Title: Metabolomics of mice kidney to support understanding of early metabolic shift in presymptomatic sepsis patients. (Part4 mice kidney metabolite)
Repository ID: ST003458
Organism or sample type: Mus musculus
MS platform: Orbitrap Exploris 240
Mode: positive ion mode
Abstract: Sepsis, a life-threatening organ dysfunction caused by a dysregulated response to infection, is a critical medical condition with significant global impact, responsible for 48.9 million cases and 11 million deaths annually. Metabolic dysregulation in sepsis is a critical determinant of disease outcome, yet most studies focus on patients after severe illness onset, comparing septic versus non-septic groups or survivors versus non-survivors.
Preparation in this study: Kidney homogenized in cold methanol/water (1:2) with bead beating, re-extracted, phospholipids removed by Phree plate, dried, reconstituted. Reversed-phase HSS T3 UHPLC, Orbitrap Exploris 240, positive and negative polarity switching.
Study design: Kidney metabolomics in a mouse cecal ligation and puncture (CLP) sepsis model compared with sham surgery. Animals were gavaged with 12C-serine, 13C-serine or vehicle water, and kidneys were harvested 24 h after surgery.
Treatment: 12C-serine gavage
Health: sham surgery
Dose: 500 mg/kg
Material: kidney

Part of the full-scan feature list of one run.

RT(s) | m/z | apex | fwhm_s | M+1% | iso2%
10 | 117.959 | 5.4e5 | 4 | - | -
13 | 173.029 | 2.4e5 | 23 | - | -
15 | 431.819 | 3.7e5 | 36 | 18 | 17
16 | 159.013 | 7.4e5 | 33 | - | -
17 | 104.963 | 3.5e5 | 15 | - | -
18 | 150.969 | 1.0e6 | 14 | 2 | 2
18 | 89.964 | 6.9e5 | 9 | - | -
18 | 79.956 | 5.0e5 | 14 | - | -
18 | 191.972 | 4.5e5 | 42 | - | -
18 | 264.873 | 4.2e5 | 11 | 6 | 8
18 | 135.969 | 4.1e5 | 43 | - | -
18 | 73.969 | 3.6e5 | 14 | - | -
18 | 263.889 | 3.4e5 | 14 | 6 | 19
18 | 81.954 | 2.3e5 | 13 | - | -
18 | 96.982 | 2.2e5 | 18 | - | -
18 | 88.968 | 1.8e5 | 9 | - | -
22 | 400.801 | 1.8e5 | 42 | - | -
39 | 462.825 | 2.2e5 | 43 | - | -
42 | 117.959 | 1.5e6 | 9 | - | -
45 | 172.992 | 1.7e5 | 47 | - | -
51 | 89.964 | 7.3e5 | 31 | 3 | -
54 | 117.959 | 1.6e6 | 17 | - | -
54 | 176.972 | 1.9e5 | 49 | - | -
55 | 305.148 | 1.7e6 | 3 | 13 | 40
55 | 303.148 | 1.4e6 | 3 | 13 | -
55 | 293.119 | 1.2e6 | 3 | 9 | 43
55 | 265.145 | 1.2e6 | 3 | 11 | 48
55 | 204.220 | 7.4e5 | 3 | 13 | -
55 | 112.112 | 5.7e5 | 4 | 10 | -
55 | 449.078 | 3.6e5 | 3 | 22 | 47
55 | 259.143 | 2.3e5 | 3 | - | -
55 | 297.115 | 2.1e5 | 3 | - | -
55 | 329.096 | 1.9e5 | 4 | - | -
55 | 256.134 | 1.9e5 | 3 | - | -
57 | 72.081 | 8.2e5 | 3 | - | -
57 | 208.087 | 2.6e5 | 3 | - | -
57 | 75.092 | 2.1e5 | 3 | - | -
57 | 248.090 | 2.0e5 | 4 | 11 | 44
59 | 89.964 | 5.5e5 | 7 | - | -
61 | 86.993 | 1.6e6 | 3 | 12 | 13
61 | 101.008 | 1.5e6 | 3 | 13 | 13
61 | 216.951 | 1.1e6 | 3 | 14 | 15
61 | 218.984 | 1.0e6 | 3 | 25 | 27
61 | 105.003 | 9.9e5 | 3 | 13 | 15
61 | 132.998 | 9.8e5 | 3 | 3 | 18
61 | 130.965 | 8.8e5 | 3 | - | -
61 | 234.961 | 7.0e5 | 3 | 13 | 15
61 | 148.976 | 5.3e5 | 3 | - | -
61 | 102.970 | 5.2e5 | 3 | - | -
61 | 232.999 | 4.9e5 | 3 | - | -
61 | 114.988 | 4.5e5 | 3 | 13 | 83
61 | 68.982 | 3.8e5 | 3 | 11 | 15
61 | 120.020 | 3.3e5 | 3 | 9 | -
61 | 151.009 | 3.0e5 | 3 | 13 | 14
61 | 248.901 | 2.8e5 | 5 | - | -
61 | 232.928 | 2.6e5 | 2 | - | -
61 | 86.009 | 2.5e5 | 3 | - | -
61 | 232.923 | 2.5e5 | 4 | 16 | 18
61 | 147.014 | 2.3e5 | 3 | 15 | 20
61 | 214.918 | 2.2e5 | 3 | - | -
61 | 200.973 | 2.2e5 | 3 | 22 | 27
61 | 137.029 | 2.0e5 | 3 | - | -
61 | 249.949 | 1.9e5 | 4 | 18 | 24
61 | 133.035 | 1.8e5 | 3 | - | -
61 | 89.107 | 8.1e5 | 3 | - | -
61 | 73.084 | 2.8e5 | 3 | - | -
61 | 238.155 | 2.7e5 | 4 | 12 | -
61 | 125.953 | 1.7e5 | 3 | - | -
63 | 627.201 | 3.6e5 | 3 | - | -
64 | 133.097 | 5.1e5 | 3 | - | -
64 | 163.108 | 3.8e5 | 3 | - | -
64 | 155.079 | 3.0e5 | 2 | - | -
64 | 115.087 | 1.9e5 | 4 | - | -
64 | 261.037 | 1.8e5 | 2 | - | -
64 | 298.187 | 9.9e5 | 3 | 12 | -
64 | 148.116 | 3.3e5 | 4 | - | -
65 | 300.863 | 8.6e5 | 2 | - | -
65 | 185.069 | 8.5e5 | 3 | - | -
65 | 120.966 | 7.6e5 | 3 | - | -
65 | 278.881 | 7.2e5 | 3 | - | -
65 | 198.876 | 6.9e5 | 3 | - | -
65 | 262.907 | 6.4e5 | 2 | - | -
65 | 316.837 | 5.4e5 | 2 | - | -
65 | 182.902 | 5.4e5 | 2 | - | -
65 | 320.868 | 3.3e5 | 3 | - | -
65 | 304.895 | 3.2e5 | 3 | - | -
65 | 156.042 | 1.9e5 | 3 | - | -
66 | 212.852 | 1.5e6 | 3 | - | -
66 | 158.922 | 1.1e6 | 3 | - | -
66 | 174.896 | 7.8e5 | 3 | - | -
66 | 84.911 | 3.6e5 | 3 | - | -
66 | 214.850 | 3.5e5 | 3 | - | -
66 | 294.855 | 3.4e5 | 3 | - | -
66 | 96.922 | 1.5e6 | 3 | - | -
66 | 80.948 | 1.3e6 | 2 | - | -
66 | 284.995 | 3.4e5 | 3 | - | -
66 | 98.984 | 3.0e5 | 2 | - | -
66 | 177.123 | 2.1e5 | 3 | - | -
67 | 285.121 | 1.6e6 | 3 | - | -
67 | 263.013 | 1.2e6 | 3 | - | -
67 | 278.987 | 7.2e5 | 3 | - | -
67 | 195.003 | 7.2e5 | 3 | - | -
67 | 243.109 | 5.9e5 | 3 | 9 | -
67 | 84.081 | 3.8e5 | 6 | - | -
67 | 347.122 | 2.4e5 | 2 | - | -
67 | 331.148 | 2.3e5 | 2 | - | -
67 | 434.095 | 2.2e5 | 2 | - | -
67 | 233.006 | 1.8e5 | 3 | - | -
67 | 199.021 | 1.7e5 | 3 | - | -
68 | 169.986 | 1.7e6 | 3 | - | -
68 | 185.960 | 1.6e6 | 3 | - | -
68 | 88.039 | 1.4e6 | 2 | - | -
68 | 163.978 | 1.2e6 | 3 | - | -
68 | 173.021 | 8.4e5 | 4 | - | -
68 | 217.032 | 7.1e5 | 3 | - | -
68 | 161.129 | 5.6e5 | 3 | - | -
68 | 201.934 | 5.5e5 | 3 | - | -
68 | 178.059 | 5.5e5 | 2 | - | -
68 | 155.043 | 4.6e5 | 3 | - | -
68 | 212.077 | 4.1e5 | 4 | - | -
68 | 213.098 | 3.4e5 | 3 | - | -
68 | 295.001 | 3.0e5 | 2 | - | -
68 | 435.989 | 2.7e5 | 2 | - | -
68 | 291.155 | 2.4e5 | 5 | 15 | -
68 | 181.071 | 2.2e5 | 3 | - | -
68 | 150.000 | 1.8e5 | 3 | - | -
68 | 133.061 | 1.8e6 | 3 | 5 | -
68 | 398.033 | 8.7e5 | 2 | - | -
68 | 116.034 | 7.0e5 | 3 | - | -
68 | 501.066 | 5.4e5 | 2 | - | -
68 | 523.048 | 5.0e5 | 2 | - | -
68 | 74.024 | 4.5e5 | 3 | - | -
68 | 273.019 | 4.5e5 | 3 | - | -
68 | 376.051 | 4.2e5 | 2 | - | -
68 | 87.055 | 4.0e5 | 3 | - | -
68 | 157.074 | 3.3e5 | 3 | - | -
68 | 127.021 | 3.2e5 | 3 | - | -
68 | 95.060 | 2.8e5 | 4 | - | -
68 | 256.129 | 2.5e5 | 3 | - | -
68 | 539.022 | 2.4e5 | 2 | - | -
68 | 253.033 | 2.3e5 | 2 | - | -
68 | 304.956 | 2.1e5 | 3 | - | -
68 | 83.060 | 2.1e5 | 4 | - | -
68 | 414.008 | 2.1e5 | 2 | - | -
69 | 108.011 | 9.1e5 | 4 | - | -
69 | 282.155 | 5.6e5 | 3 | 14 | -
69 | 196.968 | 4.3e5 | 4 | - | -
69 | 310.113 | 3.8e5 | 4 | 13 | -
69 | 262.140 | 2.4e5 | 4 | - | -
69 | 193.082 | 2.2e5 | 3 | - | -
69 | 773.078 | 1.9e5 | 3 | - | -
70 | 290.100 | 1.6e6 | 3 | - | -
70 | 175.144 | 9.5e5 | 3 | - | -
70 | 218.150 | 8.8e5 | 6 | - | -
70 | 249.145 | 4.8e5 | 3 | - | -
70 | 216.063 | 2.4e5 | 3 | - | -
70 | 219.134 | 1.3e6 | 3 | - | -
70 | 248.161 | 4.0e5 | 4 | - | -
70 | 189.980 | 3.8e5 | 3 | - | -
70 | 279.155 | 2.2e5 | 3 | - | -
71 | 148.097 | 5.3e5 | 3 | - | -
71 | 276.155 | 4.4e5 | 3 | - | -
71 | 257.124 | 3.5e5 | 4 | - | -
71 | 309.129 | 3.1e5 | 4 | - | -
71 | 326.108 | 2.5e5 | 3 | - | -
71 | 115.039 | 1.8e5 | 5 | - | -
71 | 221.077 | 1.7e5 | 5 | - | -
71 | 74.060 | 1.8e6 | 2 | - | -
71 | 227.114 | 1.1e6 | 3 | - | -
71 | 179.055 | 2.3e5 | 3 | - | -
71 | 133.049 | 1.8e5 | 4 | - | -
71 | 308.098 | 1.7e5 | 3 | - | -
72 | 132.065 | 5.3e5 | 3 | - | -
72 | 119.118 | 3.8e5 | 3 | - | -
72 | 260.135 | 2.8e5 | 4 | - | -
72 | 177.087 | 2.6e5 | 3 | - | -
72 | 247.058 | 2.4e5 | 3 | - | -
73 | 116.070 | 9.7e5 | 4 | - | -
73 | 158.092 | 9.7e5 | 3 | - | -
73 | 176.116 | 7.8e5 | 3 | - | -
73 | 162.124 | 5.0e5 | 3 | - | -
73 | 210.134 | 4.4e5 | 3 | - | -
73 | 157.108 | 3.0e5 | 3 | - | -
73 | 314.171 | 1.7e5 | 3 | - | -
73 | 134.117 | 8.8e5 | 5 | - | -
73 | 247.985 | 8.6e5 | 3 | - | -
73 | 154.134 | 7.6e5 | 3 | - | -
73 | 349.033 | 7.3e5 | 3 | - | -
73 | 180.087 | 6.4e5 | 5 | - | -
73 | 153.092 | 6.1e5 | 3 | - | -
73 | 76.076 | 5.3e5 | 3 | - | -
73 | 145.050 | 2.8e5 | 7 | - | -
73 | 284.135 | 2.1e5 | 3 | - | -
73 | 109.076 | 1.9e5 | 4 | - | -
73 | 255.065 | 1.8e5 | 3 | - | -
74 | 264.108 | 1.2e6 | 3 | - | -
74 | 165.076 | 1.7e5 | 3 | - | -
75 | 74.096 | 1.4e6 | 3 | - | -
75 | 262.151 | 9.5e5 | 3 | - | -
75 | 389.132 | 6.5e5 | 5 | - | -
75 | 234.108 | 5.9e5 | 3 | - | -
75 | 132.102 | 5.9e5 | 3 | - | -
75 | 183.086 | 5.6e5 | 3 | - | -
75 | 232.140 | 4.0e5 | 3 | - | -
75 | 282.118 | 2.0e5 | 4 | - | -
75 | 129.055 | 1.9e5 | 3 | - | -
75 | 280.995 | 1.8e5 | 5 | - | -
75 | 141.999 | 8.7e5 | 3 | - | -
75 | 205.068 | 8.3e5 | 3 | - | -
75 | 160.964 | 3.4e5 | 3 | - | -
75 | 175.058 | 2.2e5 | 4 | - | -
75 | 99.044 | 1.8e5 | 5 | - | -
76 | 90.091 | 3.1e5 | 4 | - | -
76 | 122.027 | 2.1e5 | 3 | - | -
76 | 289.162 | 2.1e5 | 8 | - | -
76 | 210.097 | 2.0e5 | 6 | - | -
77 | 222.183 | 2.7e5 | 3 | - | -
77 | 257.247 | 2.0e5 | 16 | - | -
77 | 235.165 | 1.8e6 | 4 | 14 | -
77 | 244.129 | 2.6e5 | 3 | - | -
78 | 273.003 | 4.1e5 | 3 | - | -
78 | 233.063 | 3.3e5 | 3 | - | -
79 | 237.181 | 1.1e6 | 5 | - | -
79 | 241.130 | 9.0e5 | 3 | - | -
79 | 189.016 | 5.4e5 | 3 | - | -
79 | 250.985 | 5.4e5 | 4 | - | -
79 | 190.107 | 3.2e5 | 6 | - | -
79 | 140.068 | 2.1e5 | 3 | - | -
79 | 119.083 | 1.9e5 | 3 | - | -
79 | 133.050 | 9.6e5 | 3 | - | -
79 | 315.168 | 9.2e5 | 2 | - | -
79 | 244.079 | 8.0e5 | 3 | - | -
79 | 166.053 | 7.9e5 | 3 | - | -
79 | 260.053 | 6.9e5 | 3 | - | -
79 | 220.071 | 4.4e5 | 3 | - | -
79 | 115.039 | 2.7e5 | 4 | - | -
79 | 76.039 | 2.6e5 | 4 | - | -
79 | 146.081 | 2.6e5 | 4 | - | -
79 | 236.045 | 2.5e5 | 3 | - | -
79 | 159.076 | 2.3e5 | 4 | - | -
79 | 391.009 | 2.0e5 | 3 | - | -
80 | 218.113 | 1.7e6 | 3 | 6 | -
80 | 150.076 | 1.4e6 | 4 | - | -
80 | 204.087 | 1.3e6 | 3 | - | -
80 | 224.992 | 1.3e6 | 2 | - | -
80 | 615.016 | 1.2e6 | 2 | - | -
80 | 86.096 | 1.1e6 | 3 | - | -
80 | 177.087 | 1.0e6 | 2 | - | -
80 | 139.015 | 9.1e5 | 3 | - | -
80 | 147.076 | 7.3e5 | 2 | - | -
80 | 186.076 | 6.0e5 | 3 | - | -
80 | 132.066 | 4.9e5 | 4 | - | -
80 | 199.086 | 4.5e5 | 3 | - | -
80 | 132.102 | 4.5e5 | 5 | - | -
80 | 235.092 | 3.3e5 | 3 | - | -
80 | 290.135 | 3.2e5 | 3 | - | -
80 | 666.934 | 3.1e5 | 3 | - | -
80 | 138.055 | 3.1e5 | 3 | - | -
80 | 203.081 | 2.9e5 | 13 | - | -
80 | 285.954 | 2.6e5 | 3 | - | -
80 | 222.097 | 2.4e5 | 3 | - | -
80 | 258.966 | 2.4e5 | 3 | - | -
80 | 184.073 | 2.3e5 | 3 | - | -
80 | 73.028 | 2.2e5 | 4 | - | -
80 | 164.128 | 2.0e5 | 3 | - | -
80 | 334.090 | 1.8e5 | 2 | - | -
81 | 426.985 | 9.7e5 | 3 | - | -
81 | 286.961 | 8.3e5 | 3 | - | -
81 | 169.026 | 3.1e5 | 3 | - | -
81 | 116.045 | 3.2e5 | 3 | - | -
81 | 130.086 | 2.8e5 | 3 | - | -
82 | 69.033 | 9.3e5 | 4 | - | -
82 | 276.167 | 6.6e5 | 3 | - | -
82 | 159.051 | 4.1e5 | 3 | - | -
82 | 204.098 | 2.1e5 | 5 | - | -
83 | 291.130 | 1.3e6 | 3 | - | -
83 | 114.055 | 1.8e5 | 7 | - | -
83 | 69.137 | 1.2e6 | 3 | - | -
83 | 172.166 | 1.0e6 | 3 | - | -
83 | 203.086 | 8.5e5 | 11 | - | -
83 | 111.148 | 5.6e5 | 3 | - | -
83 | 288.248 | 3.9e5 | 3 | - | -
83 | 275.135 | 3.4e5 | 3 | - | -
83 | 115.963 | 1.9e5 | 5 | - | -
84 | 85.028 | 1.3e6 | 4 | - | -
84 | 117.959 | 1.3e6 | 5 | - | -
84 | 163.110 | 1.3e6 | 4 | - | -
84 | 69.045 | 7.7e5 | 3 | - | -
84 | 279.192 | 6.3e5 | 3 | - | -
84 | 191.102 | 3.9e5 | 3 | - | -
84 | 129.066 | 3.8e5 | 3 | - | -
84 | 248.124 | 2.6e5 | 3 | - | -
85 | 73.969 | 4.3e5 | 55 | - | -
85 | 88.076 | 4.1e5 | 6 | - | -
85 | 245.077 | 3.1e5 | 2 | - | -
85 | 263.016 | 4.7e5 | 3 | - | -
86 | 247.042 | 1.8e6 | 3 | - | -
86 | 235.092 | 4.1e5 | 3 | - | -
86 | 242.087 | 2.9e5 | 3 | - | -
87 | 304.162 | 6.9e5 | 3 | 14 | -
87 | 114.091 | 6.7e5 | 4 | - | -
87 | 186.076 | 5.7e5 | 5 | 11 | -
87 | 161.092 | 5.0e5 | 3 | - | -
87 | 260.053 | 3.6e5 | 5 | - | -
87 | 72.081 | 3.1e5 | 3 | - | -
87 | 221.113 | 2.0e5 | 2 | - | -
87 | 205.082 | 2.0e5 | 3 | - | -
88 | 215.995 | 8.8e5 | 3 | - | -
88 | 222.097 | 7.7e5 | 4 | 8 | -
88 | 285.053 | 5.9e5 | 3 | - | -
88 | 399.108 | 5.8e5 | 2 | - | -
88 | 138.052 | 5.2e5 | 2 | - | -
88 | 162.076 | 3.2e5 | 3 | - | -
88 | 144.065 | 2.6e5 | 5 | - | -
88 | 313.310 | 1.8e5 | 311 | - | -
89 | 204.087 | 1.2e6 | 5 | 12 | -
90 | 244.079 | 1.3e6 | 5 | 8 | -
90 | 236.113 | 1.5e6 | 3 | - | -
90 | 189.135 | 1.2e6 | 3 | - | -
90 | 247.042 | 9.0e5 | 3 | - | -
90 | 133.050 | 4.3e5 | 3 | - | -
90 | 132.066 | 4.1e5 | 3 | - | -
90 | 250.985 | 2.8e5 | 3 | - | -
90 | 218.113 | 1.8e5 | 3 | - | -
90 | 115.039 | 1.7e5 | 3 | - | -
91 | 117.959 | 1.3e6 | 8 | 2 | -
91 | 176.128 | 8.4e5 | 3 | - | -
91 | 189.039 | 2.8e5 | 16 | - | -
91 | 154.059 | 1.7e5 | 3 | - | -
92 | 69.045 | 5.9e5 | 59 | - | -
92 | 273.119 | 5.1e5 | 3 | - | -
92 | 227.125 | 1.1e6 | 2 | - | -
92 | 289.151 | 3.8e5 | 3 | - | -
92 | 192.123 | 2.8e5 | 3 | - | -
92 | 136.048 | 1.7e5 | 4 | - | -
93 | 133.073 | 1.1e6 | 6 | 7 | -
93 | 219.098 | 1.0e6 | 2 | - | -
93 | 189.135 | 9.5e5 | 3 | - | -
93 | 134.027 | 9.2e5 | 2 | - | -
93 | 188.128 | 7.5e5 | 2 | - | -
93 | 259.140 | 6.7e5 | 2 | - | -
93 | 308.134 | 6.2e5 | 2 | - | -
93 | 347.229 | 5.9e5 | 2 | - | -
93 | 87.044 | 5.4e5 | 3 | - | -
93 | 162.956 | 5.0e5 | 3 | - | -
93 | 100.076 | 4.6e5 | 3 | - | -
93 | 263.087 | 3.9e5 | 2 | - | -
93 | 130.086 | 3.4e5 | 4 | - | -
93 | 141.066 | 3.4e5 | 3 | - | -
93 | 88.022 | 3.3e5 | 3 | - | -
93 | 305.146 | 3.2e5 | 2 | - | -
93 | 232.001 | 2.8e5 | 3 | - | -
93 | 245.135 | 2.7e5 | 2 | - | -
93 | 218.113 | 2.4e5 | 3 | - | -
93 | 163.940 | 2.2e5 | 4 | - | -
93 | 203.103 | 2.1e5 | 3 | - | -
93 | 204.123 | 1.7e5 | 3 | - | -
94 | 246.181 | 1.4e6 | 2 | - | -
94 | 191.103 | 7.7e5 | 3 | - | -
94 | 201.087 | 6.3e5 | 3 | - | -
94 | 102.091 | 6.2e5 | 5 | - | -
94 | 89.964 | 5.2e5 | 29 | - | -
94 | 249.108 | 5.1e5 | 3 | - | -
94 | 148.060 | 3.2e5 | 3 | - | -
94 | 276.119 | 2.4e5 | 3 | - | -
94 | 172.992 | 1.9e5 | 24 | - | -
94 | 210.061 | 3.6e5 | 3 | - | -
95 | 152.071 | 1.3e6 | 3 | 7 | -
95 | 90.055 | 1.1e6 | 3 | - | -
95 | 155.054 | 7.0e5 | 3 | - | -
95 | 244.129 | 3.5e5 | 3 | - | -
95 | 255.145 | 3.4e5 | 3 | - | -
96 | 225.123 | 1.8e6 | 3 | 11 | -
96 | 102.091 | 1.5e6 | 3 | 5 | -
96 | 90.066 | 2.8e5 | 3 | - | -
96 | 135.115 | 2.1e5 | 3 | - | -
96 | 322.970 | 1.7e5 | 3 | - | -
96 | 361.165 | 8.6e5 | 3 | 19 | -
97 | 247.140 | 1.0e6 | 3 | 11 | -
97 | 459.184 | 9.4e5 | 2 | - | -
97 | 277.103 | 6.2e5 | 3 | 12 | -
97 | 171.076 | 6.1e5 | 4 | - | -
97 | 259.092 | 5.6e5 | 3 | - | -
97 | 521.106 | 5.1e5 | 3 | 19 | 46
97 | 132.102 | 3.8e5 | 4 | - | -
97 | 252.078 | 3.2e5 | 3 | - | -
97 | 260.124 | 1.8e5 | 3 | - | -
98 | 292.018 | 2.2e5 | 5 | - | -
98 | 246.091 | 2.2e5 | 3 | - | -
98 | 242.087 | 2.0e5 | 12 | 9 | -
98 | 161.092 | 6.3e5 | 4 | 8 | -
98 | 144.065 | 5.9e5 | 4 | 7 | -
99 | 116.107 | 9.6e5 | 4 | 8 | -
99 | 175.108 | 8.5e5 | 4 | 8 | -
99 | 154.050 | 2.0e5 | 3 | - | -
100 | 148.133 | 5.0e5 | 4 | 7 | -
100 | 217.118 | 4.7e5 | 4 | 11 | -
100 | 174.112 | 4.1e5 | 4 | - | -
101 | 187.058 | 2.8e5 | 4 | - | -
101 | 217.068 | 1.9e5 | 3 | - | -
